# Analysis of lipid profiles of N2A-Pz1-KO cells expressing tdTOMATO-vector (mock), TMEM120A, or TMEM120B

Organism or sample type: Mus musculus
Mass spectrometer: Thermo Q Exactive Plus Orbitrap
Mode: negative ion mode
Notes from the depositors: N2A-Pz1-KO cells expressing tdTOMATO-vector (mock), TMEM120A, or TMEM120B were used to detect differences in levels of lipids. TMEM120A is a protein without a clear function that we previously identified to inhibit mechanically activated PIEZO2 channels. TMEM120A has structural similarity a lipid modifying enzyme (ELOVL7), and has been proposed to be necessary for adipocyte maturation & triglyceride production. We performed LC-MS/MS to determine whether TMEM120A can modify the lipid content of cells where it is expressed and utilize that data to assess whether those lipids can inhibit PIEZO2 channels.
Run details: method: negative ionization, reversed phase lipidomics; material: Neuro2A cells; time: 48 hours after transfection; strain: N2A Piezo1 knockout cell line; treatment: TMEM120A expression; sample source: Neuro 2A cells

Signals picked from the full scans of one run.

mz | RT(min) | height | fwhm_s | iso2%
928.7034 | 14.79 | 1.7e6 | 15 | -
683.5958 | 14.79 | 1.4e6 | 12 | 11
850.6366 | 14.79 | 7.4e5 | 12 | -
768.6537 | 14.79 | 4.8e5 | 11 | -
655.5518 | 14.80 | 3.5e6 | 10 | 9
705.5689 | 14.80 | 2.9e6 | 10 | 11
709.6109 | 14.80 | 1.8e6 | 10 | 13
706.6366 | 14.81 | 1.0e7 | 11 | 12
682.5923 | 14.81 | 1.1e6 | 10 | -
423.4206 | 14.81 | 1.7e6 | 10 | 5
527.4466 | 14.83 | 1.9e6 | 12 | -
449.4363 | 14.84 | 1.8e6 | 10 | 8
851.6401 | 14.85 | 4.1e5 | 12 | -
681.5690 | 14.87 | 6.6e6 | 11 | -
657.5230 | 14.87 | 4.9e5 | 10 | 28
694.6369 | 14.88 | 1.2e6 | 12 | 13
1155.6285 | 14.88 | 5.0e5 | 11 | 18
1055.6348 | 14.88 | 4.3e6 | 10 | 17
1071.6320 | 14.88 | 1.2e6 | 11 | 16
955.6434 | 14.88 | 1.2e6 | 10 | 13
1058.6094 | 14.88 | 9.3e5 | 10 | 16
997.7874 | 14.88 | 4.1e5 | 10 | 25
862.6944 | 14.89 | 8.7e5 | 13 | 17
787.6436 | 14.89 | 4.8e5 | 12 | -
535.5455 | 14.92 | 7.5e5 | 12 | 10
594.5829 | 14.93 | 1.3e6 | 11 | -
888.7092 | 14.93 | 1.0e6 | 13 | -
786.6404 | 14.93 | 9.0e5 | 12 | -
707.5844 | 14.94 | 3.0e6 | 11 | -
599.5650 | 14.94 | 9.3e5 | 10 | 28
609.5946 | 14.95 | 8.8e5 | 10 | -
623.6098 | 14.96 | 4.9e7 | 11 | 10
626.5839 | 14.96 | 2.3e6 | 11 | -
685.6265 | 14.97 | 1.1e6 | 11 | 14
829.6536 | 14.97 | 4.6e5 | 12 | -
595.5868 | 14.97 | 4.3e5 | 9 | -
904.7041 | 14.98 | 1.2e6 | 13 | 17
932.7303 | 14.98 | 6.1e5 | 29 | -
709.6554 | 14.99 | 5.7e6 | 11 | 5
684.6081 | 14.99 | 1.1e6 | 12 | -
931.7223 | 15.00 | 2.0e6 | 15 | -
711.6266 | 15.00 | 1.9e6 | 11 | -
828.6503 | 15.00 | 7.8e5 | 12 | -
708.6521 | 15.01 | 1.2e7 | 11 | -
770.6695 | 15.01 | 6.4e5 | 10 | 16
685.6114 | 15.01 | 5.8e5 | 11 | -
288.0305 | 15.01 | 5.0e5 | 490 | -
930.7190 | 15.03 | 3.2e6 | 15 | -
650.6090 | 15.03 | 8.2e5 | 10 | -
956.7368 | 15.03 | 6.8e5 | 16 | -
713.4950 | 15.06 | 4.7e5 | 16 | -
957.7401 | 15.06 | 4.2e5 | 15 | -
683.5848 | 15.08 | 1.4e6 | 10 | 11
287.9942 | 15.09 | 8.4e5 | 492 | -
710.6031 | 15.09 | 6.9e5 | 10 | -
451.4519 | 15.11 | 5.2e5 | 11 | -
477.4675 | 15.12 | 3.9e6 | 10 | 6
709.6001 | 15.13 | 1.4e6 | 11 | -
503.4831 | 15.19 | 4.1e5 | 11 | 8
577.5929 | 15.19 | 6.4e5 | 13 | 10
651.6409 | 15.20 | 4.9e5 | 10 | -
735.6121 | 15.25 | 7.1e5 | 17 | 15
678.6423 | 15.25 | 5.0e5 | 11 | -
959.7559 | 15.26 | 6.8e5 | 15 | -
795.6320 | 15.27 | 1.0e6 | 10 | -
958.7526 | 15.31 | 1.1e6 | 17 | -
711.6154 | 15.32 | 8.1e5 | 10 | 12
737.6310 | 15.35 | 1.1e6 | 11 | -
505.4988 | 15.39 | 4.5e6 | 10 | 8
763.6484 | 15.39 | 4.6e5 | 11 | 15
619.6402 | 15.47 | 4.0e5 | 13 | 14
986.7833 | 15.51 | 4.6e5 | 18 | -
739.6466 | 15.56 | 1.4e6 | 10 | 13
765.6639 | 15.58 | 1.1e6 | 11 | -
766.6673 | 15.60 | 5.8e5 | 10 | -
533.5298 | 15.64 | 9.4e5 | 10 | -
767.6797 | 15.82 | 7.9e5 | 10 | 15
793.6950 | 15.85 | 4.3e5 | 10 | -
965.8066 | 16.28 | 4.4e5 | 13 | 21
206.0070 | 17.54 | 1.8e6 | 328 | 1
265.0482 | 17.56 | 1.2e6 | 328 | -
343.0876 | 17.56 | 5.7e5 | 412 | -
203.0326 | 18.78 | 4.5e6 | 393 | -
204.0359 | 19.54 | 4.7e5 | 365 | -
337.2360 | 19.92 | 5.8e5 | 366 | -
365.2672 | 19.92 | 5.3e5 | 371 | -
285.0356 | 21.79 | 1.1e6 | 320 | 2
367.0386 | 22.12 | 6.7e5 | 266 | -
449.0417 | 22.15 | 4.7e5 | 17 | -
362.9816 | 22.20 | 4.0e5 | 16 | -
701.0240 | 22.21 | 4.5e5 | 10 | -
455.0135 | 22.22 | 8.6e5 | 10 | 2
373.0104 | 22.23 | 1.1e6 | 11 | 3
291.0074 | 22.23 | 1.1e6 | 11 | -
715.0395 | 22.23 | 1.1e6 | 8 | 6
537.0163 | 22.23 | 7.3e5 | 10 | 4
305.0230 | 22.24 | 1.2e7 | 10 | 1
223.0200 | 22.24 | 8.4e6 | 11 | 2
387.0260 | 22.24 | 7.6e6 | 9 | 2
469.0291 | 22.24 | 4.3e6 | 9 | 3
551.0318 | 22.24 | 2.7e6 | 9 | 3
633.0354 | 22.24 | 1.6e6 | 9 | 5
567.0062 | 22.24 | 4.3e5 | 8 | 6
403.0000 | 22.25 | 7.3e5 | 8 | 8
619.0199 | 22.25 | 5.4e5 | 10 | -
485.0030 | 22.26 | 5.2e5 | 8 | 7
320.9969 | 22.28 | 7.7e5 | 8 | 7
365.0316 | 22.28 | 4.0e5 | 15 | -
283.0286 | 22.28 | 7.9e5 | 18 | 15
